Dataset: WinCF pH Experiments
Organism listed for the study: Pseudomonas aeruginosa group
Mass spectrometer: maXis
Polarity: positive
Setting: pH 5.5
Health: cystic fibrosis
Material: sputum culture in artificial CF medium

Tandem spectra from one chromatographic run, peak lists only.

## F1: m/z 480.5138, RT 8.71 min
mz,intensity
101.0659,37
102.0887,47
102.9966,46
109.1004,37
128.1351,44
137.1355,43
140.0655,44
193.1959,37
223.1477,43
253.2284,46
254.2852,80
254.3178,46
256.2649,109
257.2671,45
258.2763,47
284.2987,43
286.3178,37
312.3581,34
345.1349,35
434.9571,34
464.5179,97
480.5156,999

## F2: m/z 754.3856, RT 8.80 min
mz,intensity
92.9358,52
118.0848,348
119.0898,52
184.0721,999
185.0742,143
186.0803,51
204.0870,77
247.2008,46
247.2415,63
252.2709,55
264.2639,79
266.2502,75
371.7796,46
375.2819,67
482.5260,60
512.1948,60
525.1802,48
637.3022,170
638.3156,74
648.6243,57
738.2711,44
751.5005,95

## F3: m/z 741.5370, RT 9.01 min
mz,intensity
107.0792,119
125.1339,146
138.0546,119
146.9808,125
183.2104,123
184.0724,999
194.9988,136
247.2008,121
251.1639,132
286.1108,152
306.2785,140
313.2684,286
349.3651,123
371.7451,144
375.2872,125
446.2686,125
484.5293,123
599.5005,411
603.5366,218
605.5497,197
666.4999,132
682.4751,407

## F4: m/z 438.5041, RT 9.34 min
mz,intensity
81.0611,129
91.0520,163
121.1012,141
125.0997,152
132.1001,135
156.1336,133
162.0947,133
163.1467,161
176.1469,122
180.9999,124
201.2041,129
207.2033,135
211.1217,148
211.1650,129
250.7670,137
309.2006,122
327.2012,144
341.0662,161
354.2230,131
422.4086,133
436.5254,135
438.5015,999

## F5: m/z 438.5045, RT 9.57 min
mz,intensity
86.0947,95
91.0464,79
111.0777,92
130.1615,88
139.0253,76
145.0974,82
156.1372,82
184.0703,99
194.1531,88
196.0996,76
214.2178,86
215.2548,95
228.1162,91
242.2869,150
246.1175,95
258.1935,78
258.2798,89
341.3197,81
387.3647,95
402.2286,85
405.1801,78
438.5041,999

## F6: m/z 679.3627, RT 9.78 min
mz,intensity
184.0737,136
215.1377,104
223.0498,219
243.1720,136
271.2029,221
279.1151,266
280.1219,130
282.2805,107
292.2953,135
297.1440,103
335.1767,415
453.1215,278
454.1397,117
509.1860,999
510.1885,242
565.2505,567
566.2557,190
621.3105,466
622.3143,244
622.3775,116
643.2919,289
676.5176,128

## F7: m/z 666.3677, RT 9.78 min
mz,intensity
191.0522,81
215.1458,90
223.0515,91
264.2632,96
271.2011,191
272.2107,86
279.1140,147
283.3067,73
321.2397,111
335.1794,204
433.1463,94
453.1237,131
509.1851,264
510.1898,173
565.2490,263
566.2468,76
621.3102,999
622.3113,572
623.3171,189
645.3351,72
663.4822,86
664.4711,93

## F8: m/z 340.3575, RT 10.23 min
mz,intensity
80.0460,99
89.0806,76
91.0545,91
93.0700,85
95.0850,83
102.0855,104
109.1025,80
110.0973,80
111.0798,123
139.1073,84
152.1514,83
209.0962,84
219.2011,92
236.2363,80
237.2428,80
239.0986,85
245.2637,91
256.2615,105
284.2909,95
289.7807,93
312.1929,81
340.3572,999

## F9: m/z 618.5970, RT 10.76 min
mz,intensity
83.0564,251
109.0722,171
111.0880,131
119.0827,133
121.0597,139
144.1078,139
147.0820,131
179.1834,150
215.1878,124
252.2669,223
264.2668,999
279.2236,124
282.2769,321
421.3188,129
441.2272,144
508.5374,186
510.5407,139
529.4968,135
554.2882,133
604.5981,189
616.5739,176
618.5955,693

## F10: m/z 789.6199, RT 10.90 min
mz,intensity
98.9860,22
124.0858,28
184.0730,999
185.0765,183
186.0805,22
264.2626,25
786.6039,40
789.6188,58

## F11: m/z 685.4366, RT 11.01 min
mz,intensity
152.1051,123
160.0388,123
161.0791,132
184.0726,123
249.1321,132
273.1811,134
279.1502,132
281.2532,123
298.2715,143
300.2989,125
311.2984,161
383.2467,134
417.3179,127
433.3713,127
502.3861,125
552.3340,161
608.4006,177
646.7936,150
647.6179,127
683.4261,174
683.5730,228
685.4357,999

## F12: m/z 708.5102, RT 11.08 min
mz,intensity
184.0720,580
286.3125,90
416.2825,96
420.3888,89
458.3804,86
471.4785,90
495.2665,598
495.3061,154
496.2672,139
518.4036,101
551.3282,999
552.3317,420
553.3463,151
563.4955,87
607.3912,711
608.3907,540
609.3961,173
663.4520,819
663.5882,106
664.4559,486
665.4579,194
708.5124,124

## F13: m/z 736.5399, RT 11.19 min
mz,intensity
124.0812,129
124.9979,147
168.0708,129
175.1456,190
184.0727,999
185.0731,421
212.0902,124
271.0949,133
277.1869,143
293.2796,131
330.2811,171
363.2812,159
365.1552,138
391.2884,126
413.1933,133
439.2205,143
477.3533,131
579.2823,124
607.3895,124
680.5568,157
689.4583,124
732.5505,129

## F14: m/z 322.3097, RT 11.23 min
mz,intensity
95.0462,117
107.0588,106
107.0835,94
109.0964,104
110.0703,151
124.0704,135
124.0925,102
151.1138,100
171.1155,94
182.0474,121
194.0703,174
203.0867,108
208.1691,104
236.0778,102
263.1974,96
277.2902,102
278.9444,96
285.1772,127
303.1525,121
305.2223,104
320.2851,92
322.3107,999

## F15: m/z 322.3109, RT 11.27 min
mz,intensity
85.0686,129
97.0489,296
110.0552,115
125.1021,121
132.0759,117
136.0832,117
137.0938,129
145.1000,111
146.0569,103
160.0966,103
162.0974,115
164.1106,103
165.1308,109
174.0848,103
181.1393,103
199.0728,125
203.1405,129
236.1175,121
242.8790,113
281.3131,115
320.1601,107
322.3107,999

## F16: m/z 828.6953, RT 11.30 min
mz,intensity
124.9991,115
165.0873,75
165.1131,275
166.0965,352
167.0794,76
167.0966,127
168.1071,75
168.1309,85
177.0795,75
184.0713,999
185.0687,81
247.2447,116
264.2657,357
366.3648,76
384.3914,136
455.3853,76
630.6130,190
631.6199,99
632.6324,112
648.6345,157
810.6791,217
815.5953,83

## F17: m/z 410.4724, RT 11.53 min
mz,intensity
98.0916,100
121.1188,137
124.9998,98
125.0999,120
147.0797,129
183.1002,122
184.0756,162
191.0717,111
242.2536,100
242.2783,146
243.2849,100
250.9688,111
263.1941,109
264.1819,98
284.2949,113
293.2870,100
339.0871,129
350.2566,179
363.3956,102
366.2393,117
375.7382,124
410.4712,999

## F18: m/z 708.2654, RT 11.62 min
mz,intensity
85.1016,45
184.0728,62
327.2036,33
335.0702,36
378.2855,34
433.1200,65
495.2555,39
611.1835,50
651.2034,50
652.4576,33
653.2097,68
663.4488,56
667.2380,999
668.2443,376
669.2358,613
670.2407,194
671.2187,60
672.2175,57
685.2495,97
686.2551,34
687.2442,59
708.2694,101

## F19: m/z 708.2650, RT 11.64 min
mz,intensity
95.0831,47
101.0677,75
170.1056,42
184.0704,85
185.0731,78
247.1982,108
309.2747,44
317.0699,45
333.0620,50
367.9917,43
613.1815,51
651.2125,85
667.2387,999
667.3495,52
668.2430,315
669.2391,457
670.2430,129
671.2194,45
685.2433,85
687.2420,72
706.5949,45
708.2604,59

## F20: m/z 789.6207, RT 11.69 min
mz,intensity
86.0951,46
88.1003,45
136.0136,41
164.0085,41
165.0900,43
184.0729,999
185.0744,103
186.0760,41
264.2730,102
264.2977,47
438.7759,47
506.2922,41
579.0876,46
588.5756,64
603.5547,49
605.5500,64
606.5726,61
607.5952,62
649.6127,42
747.4871,81
787.6956,41
789.6264,97

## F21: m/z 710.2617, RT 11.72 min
mz,intensity
184.0733,147
193.1641,110
261.1727,110
291.2751,110
299.0305,111
309.2778,161
403.1741,106
531.3922,111
551.3340,182
590.5133,138
607.3871,145
608.3964,104
611.1642,108
653.2158,156
663.4538,106
667.2421,999
668.2462,288
668.6112,131
669.2365,258
669.7425,106
670.2362,230
685.2507,210

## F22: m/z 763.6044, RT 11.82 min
mz,intensity
60.9315,51
61.9521,64
102.0706,56
103.9266,62
133.0942,54
144.0767,68
165.0871,57
184.0721,999
185.0755,105
186.0729,182
213.1077,53
309.1271,54
381.7609,51
459.2744,56
600.2909,53
623.5034,131
623.6227,58
624.5037,81
627.5329,176
719.4665,57
761.5692,58
763.5931,85

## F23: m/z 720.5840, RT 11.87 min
mz,intensity
81.0666,120
164.0012,106
166.0825,101
184.0735,999
184.1010,118
185.1441,121
231.1982,104
251.0130,106
258.1555,120
284.2749,114
309.1662,108
338.3080,97
355.2307,121
494.5672,144
522.6084,101
547.3004,111
579.5231,104
603.5547,101
605.5493,106
606.5500,108
642.8666,104
718.8104,140

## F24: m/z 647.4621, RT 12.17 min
mz,intensity
109.0630,114
109.0983,129
206.1517,112
217.1575,133
232.0147,118
252.2662,201
262.2627,120
264.2670,999
265.2737,152
282.0234,118
292.2969,120
381.3107,112
385.2433,123
444.2301,120
509.4509,161
531.5154,123
588.5341,116
632.6371,133
644.4473,112
645.4135,173
645.5328,122
647.4574,614

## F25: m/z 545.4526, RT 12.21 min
mz,intensity
86.0927,227
93.0679,161
95.0840,151
107.0934,151
135.0737,142
137.1296,140
177.1877,189
223.1622,123
241.2763,123
252.2739,166
254.2540,133
264.2666,999
265.2733,173
284.7583,135
292.3033,123
419.7242,163
443.3501,125
499.3993,125
542.4252,125
543.4631,393
543.5710,194
545.4496,374

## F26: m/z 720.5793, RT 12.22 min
mz,intensity
97.0957,70
101.0708,90
111.0587,92
149.0944,72
173.1336,81
184.0716,999
185.0753,92
185.1254,85
197.1501,80
222.1597,80
246.2294,92
265.2550,106
279.3156,93
307.2773,72
322.2434,69
359.2486,75
398.2829,72
577.5179,149
579.5707,82
605.5368,105
680.6499,84
684.6385,70

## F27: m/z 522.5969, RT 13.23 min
mz,intensity
85.0979,19
104.1051,20
144.0291,24
156.0776,20
177.0874,20
184.0726,54
224.0257,22
227.1475,20
247.7575,21
252.2720,26
264.2687,103
265.2715,25
270.2874,25
271.3166,41
271.9829,21
282.2778,38
307.8635,22
384.3367,22
411.3655,20
496.8229,19
506.5779,21
522.5974,999

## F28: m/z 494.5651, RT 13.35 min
mz,intensity
105.0667,98
111.1112,86
124.0901,86
132.9980,76
135.0784,90
140.0655,82
158.9616,115
166.0976,85
174.0767,79
175.0116,80
184.0720,299
185.0229,93
198.1956,102
220.8523,85
242.2842,87
338.8525,96
368.8456,77
379.1826,86
397.8075,82
412.1277,105
492.2166,85
494.5651,999

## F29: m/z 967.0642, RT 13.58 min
mz,intensity
112.0539,148
186.0056,110
230.8905,92
239.9352,110
243.9205,89
355.7433,116
372.1128,145
535.0681,150
590.7781,90
592.9543,99
711.6498,103
752.3853,172
785.1324,116
805.3344,199
816.1278,98
835.5209,96
845.9763,90
848.7363,96
908.8327,101
922.0060,999
922.1768,143
923.0111,132
